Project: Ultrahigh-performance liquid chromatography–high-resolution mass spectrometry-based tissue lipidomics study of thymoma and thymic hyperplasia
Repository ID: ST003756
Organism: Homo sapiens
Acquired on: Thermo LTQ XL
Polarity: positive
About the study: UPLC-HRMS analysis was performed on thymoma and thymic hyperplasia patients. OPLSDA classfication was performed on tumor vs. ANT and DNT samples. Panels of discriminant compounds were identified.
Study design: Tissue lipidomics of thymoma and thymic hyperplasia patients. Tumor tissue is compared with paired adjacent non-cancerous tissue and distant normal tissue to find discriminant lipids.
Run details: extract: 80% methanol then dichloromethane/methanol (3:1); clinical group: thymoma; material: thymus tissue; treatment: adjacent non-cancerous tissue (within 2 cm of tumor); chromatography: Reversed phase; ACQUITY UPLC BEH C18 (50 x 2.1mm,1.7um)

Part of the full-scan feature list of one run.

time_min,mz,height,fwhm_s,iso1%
9.52,942.559,6.5e3,10,57
9.52,787.506,6.4e3,6,-
9.52,790.622,6.2e3,8,-
9.52,786.341,4.4e3,16,108
9.52,797.586,4.1e3,13,-
9.52,786.274,3.9e3,14,109
9.52,592.563,3.1e3,13,-
9.52,787.836,3.1e3,8,-
9.53,196.652,1.3e4,18,-
9.53,970.553,8.4e3,13,38
9.53,945.754,7.4e3,47,-
9.53,196.903,6.0e3,17,-
9.53,198.708,5.6e3,25,-
9.53,824.553,5.2e3,14,36
9.53,786.307,4.7e3,13,80
9.53,821.580,3.9e3,6,68
9.53,265.195,3.8e3,10,-
9.53,786.297,3.6e3,13,137
9.53,786.892,3.5e3,12,-
9.53,786.870,3.3e3,18,-
9.53,975.803,3.2e3,38,-
9.55,808.578,3.1e4,15,57
9.55,840.571,2.2e4,20,43
9.55,788.639,8.8e3,11,-
9.55,787.538,8.1e3,18,-
9.55,787.471,6.0e3,9,-
9.55,196.778,3.9e3,12,-
9.55,966.007,3.3e3,13,-
9.55,787.791,3.2e3,7,-
9.57,786.690,1.2e4,15,48
9.57,786.742,7.9e3,13,36
9.57,786.735,7.2e3,18,58
9.57,789.170,3.9e3,14,-
9.57,1036.545,3.6e3,22,69
9.58,273.493,6.5e3,16,-
9.58,786.361,5.7e3,16,196
9.58,794.834,4.7e3,29,-
9.58,786.327,3.7e3,7,-
9.60,787.651,1.4e4,11,-
9.60,198.711,6.1e3,14,-
9.60,786.380,4.7e3,12,158
9.60,787.498,4.4e3,18,-
9.60,798.089,4.1e3,12,-
9.62,944.752,1.2e4,28,-
9.62,196.815,9.8e3,6,-
9.62,218.138,4.2e3,64,-
9.63,809.649,1.4e4,18,43
9.63,728.601,5.7e3,11,45
9.63,918.736,4.5e3,19,-
9.63,721.545,4.2e3,15,-
9.63,618.248,4.0e3,5,-
9.63,244.190,3.0e3,64,-
9.65,972.782,1.3e4,56,66
9.65,960.746,8.0e3,71,-
9.65,682.361,4.0e3,28,-
9.65,747.626,3.4e3,10,-
9.67,786.640,2.2e4,7,-
9.67,916.720,4.5e3,18,69
9.67,356.351,3.6e3,48,-
9.68,740.517,3.2e3,16,-
9.68,856.525,3.0e3,17,-
9.70,745.620,3.2e4,16,46
9.70,688.585,4.3e3,13,-
9.70,769.586,4.3e3,16,-
9.70,660.554,3.4e3,17,53
9.70,972.493,3.3e3,17,-
9.70,748.557,3.2e3,19,-
9.70,627.512,3.0e3,15,-
9.72,686.569,1.3e4,11,49
9.72,658.538,9.4e3,13,56
9.72,786.538,7.8e3,7,52
9.72,884.519,4.5e3,13,54
9.72,791.534,4.1e3,13,-
9.72,718.508,3.6e3,11,-
9.72,201.008,3.6e3,57,-
9.72,577.494,3.2e3,14,-
9.72,718.564,3.1e3,17,-
9.73,794.565,3.2e4,13,43
9.73,540.532,9.7e3,12,28
9.73,919.739,3.2e3,19,-
9.73,429.347,3.1e3,6,-
9.73,768.492,3.0e3,6,-
9.77,790.531,6.9e3,17,-
9.77,746.571,5.6e3,14,38
9.77,275.277,4.7e3,13,-
9.77,125.985,3.2e3,39,-
9.79,187.126,5.3e3,35,-
9.79,273.493,5.1e3,15,-
9.79,596.522,3.7e3,12,-
9.80,758.603,1.0e4,17,49
9.80,196.819,7.0e3,12,-
9.80,824.612,4.9e3,22,-
9.82,624.553,5.0e3,9,43
9.84,460.267,9.1e3,267,-
9.84,942.735,7.1e3,38,-
9.84,750.602,3.3e3,13,-
9.84,766.533,3.1e3,6,-
9.86,796.617,6.9e3,16,52
9.87,402.392,3.6e3,17,-
9.89,943.738,4.7e3,37,-
9.89,882.602,4.7e3,14,-
9.91,970.767,1.5e4,25,56
9.93,650.569,3.6e3,16,-
9.95,141.138,4.0e3,18,-
9.97,777.618,5.3e3,16,-
9.97,735.626,5.1e3,14,-
9.97,130.122,3.4e3,154,-
9.98,640.620,4.6e3,22,48
9.98,487.037,3.0e3,13,-
10.00,175.163,5.2e3,15,-
10.02,250.956,4.1e4,35,-
10.06,718.571,4.7e3,15,55
10.08,172.096,3.0e3,33,-
10.11,686.242,5.6e3,14,-
10.11,198.707,5.2e3,20,-
10.11,102.125,4.5e3,7,-
10.11,144.138,3.3e3,24,-
10.11,812.650,3.0e3,8,-
10.13,684.140,9.8e3,15,-
10.13,552.532,4.7e3,15,-
10.13,684.105,4.4e3,15,-
10.13,744.597,3.8e3,7,-
10.13,685.288,3.5e3,3,-
10.13,272.222,3.5e3,16,-
10.15,684.174,2.6e4,16,70
10.15,744.521,7.1e3,6,43
10.15,770.567,4.9e3,21,47
10.15,684.317,3.7e3,14,-
10.15,684.079,3.5e3,13,-
10.16,684.227,2.5e4,13,69
10.16,740.262,1.4e4,15,50
10.16,836.612,1.3e4,17,60
10.16,684.250,1.2e4,16,-
10.16,685.170,1.2e4,9,-
10.16,684.159,1.1e4,14,55
10.16,744.577,8.1e3,21,54
10.16,684.124,6.0e3,14,47
10.16,684.133,5.4e3,11,52
10.16,686.250,5.2e3,16,-
10.16,685.125,4.7e3,15,-
10.16,198.704,4.3e3,9,-
10.16,687.241,3.6e3,12,-
10.16,717.225,3.1e3,15,-
10.18,196.817,9.9e3,14,-
10.18,171.053,6.9e3,16,-
10.18,860.518,6.2e3,16,-
10.18,198.713,5.9e3,14,-
10.18,171.303,5.1e3,15,-
10.18,966.793,3.4e3,18,58
10.18,605.499,3.4e3,8,-
10.18,171.552,3.3e3,15,-
10.20,690.191,8.0e3,19,46
10.20,198.710,7.8e3,15,-
10.20,685.141,6.5e3,10,-
10.20,745.578,4.2e3,17,-
10.20,685.099,3.3e3,9,-
10.20,618.204,3.3e3,11,-
10.21,686.182,1.4e4,13,-
10.21,273.493,6.8e3,8,-
10.21,603.493,5.7e3,16,-
10.21,748.601,4.5e3,7,-
10.21,794.823,3.5e3,14,-
10.23,684.242,1.2e4,17,-
10.23,686.286,3.6e3,11,-
10.23,685.289,3.5e3,8,-
10.25,792.562,2.2e4,34,-
10.25,716.224,1.0e4,6,-
10.25,684.259,9.7e3,15,55
10.25,766.532,8.9e3,17,45
10.25,198.711,6.8e3,11,-
10.25,948.492,4.7e3,21,-
10.25,742.259,4.5e3,9,-
10.25,684.088,4.1e3,16,63
10.25,790.609,3.2e3,18,-
10.25,432.236,3.1e3,86,-
10.26,686.234,9.1e3,20,38
10.26,685.243,8.9e3,14,-
10.26,791.580,4.9e3,19,-
10.26,685.274,3.9e3,11,-
10.28,882.501,3.2e3,18,75
10.28,810.597,3.1e3,6,-
10.30,196.814,7.7e3,14,-
10.30,1008.804,4.8e3,15,-
10.30,793.565,4.4e3,30,-
10.30,685.279,3.4e3,7,-
10.31,835.613,4.7e3,34,-
10.31,877.546,4.1e3,36,-
10.33,797.648,7.0e3,26,49
10.33,687.220,5.2e3,7,-
10.33,605.520,3.0e3,16,-
10.35,603.504,4.6e3,18,-
10.35,812.640,3.7e3,6,-
10.37,800.613,2.5e4,25,-
10.37,824.613,4.4e3,18,-
10.37,161.070,3.1e3,109,-
10.38,812.537,5.0e3,38,-
10.42,801.616,1.1e4,25,-
10.47,802.629,1.1e4,18,60
10.47,771.634,9.1e3,17,-
10.47,550.626,6.1e3,39,43
